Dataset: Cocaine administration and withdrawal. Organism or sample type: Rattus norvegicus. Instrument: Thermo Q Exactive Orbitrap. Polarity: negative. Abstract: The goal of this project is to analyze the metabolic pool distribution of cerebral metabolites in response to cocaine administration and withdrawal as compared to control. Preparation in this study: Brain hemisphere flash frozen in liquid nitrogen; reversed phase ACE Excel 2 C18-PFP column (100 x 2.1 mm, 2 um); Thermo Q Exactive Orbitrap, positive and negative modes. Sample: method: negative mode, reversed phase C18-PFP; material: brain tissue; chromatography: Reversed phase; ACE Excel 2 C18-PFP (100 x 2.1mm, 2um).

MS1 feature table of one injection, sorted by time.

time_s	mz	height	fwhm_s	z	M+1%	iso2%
332	673.0	4.7e4	4	-	-	-
332	349.3	3.8e4	2	-	-	-
332	237.2	3.5e4	2	-	-	-
332	927.2	2.8e4	3	1	53	-
332	893.6	2.3e4	1	-	-	-
332	930.4	2.3e4	3	-	-	-
332	942.2	2.2e4	2	-	-	-
332	128.9	2.0e4	2	-	-	-
332	773.5	2.0e4	2	-	-	-
332	519.5	1.3e4	3	-	-	-
332	480.7	1.1e4	2	-	-	-
332	710.4	1.1e4	3	-	-	-
332	888.1	3.9e4	3	-	-	-
332	533.1	3.2e4	2	-	-	-
332	435.4	3.0e4	3	-	-	-
332	391.4	2.9e4	5	-	-	-
332	505.5	2.7e4	6	-	-	-
332	380.5	2.5e4	2	-	-	-
332	372.3	2.2e4	5	-	-	-
332	674.8	2.1e4	4	-	-	-
332	902.6	1.8e4	4	1	83	-
332	918.3	1.7e4	2	-	-	-
332	542.0	1.7e4	2	-	-	-
332	423.5	1.1e4	3	-	-	-
332	689.5	9.1e3	3	-	-	-
332	729.7	8.8e3	3	-	-	-
332	623.9	8.2e3	2	-	-	-
332	495.4	7.4e3	3	-	-	-
333	655.4	5.0e4	17	-	-	-
333	943.5	1.4e4	3	-	-	-
333	701.6	1.4e4	2	-	-	-
333	556.5	1.1e4	3	-	-	-
333	510.9	1.0e4	3	-	-	-
333	172.8	1.0e4	2	-	-	-
333	728.8	7.7e3	3	-	-	-
333	599.4	4.4e4	2	-	-	-
333	658.9	3.7e4	5	-	-	-
333	715.5	2.5e4	2	-	-	-
333	382.2	2.3e4	2	-	-	-
333	859.4	1.9e4	3	-	-	-
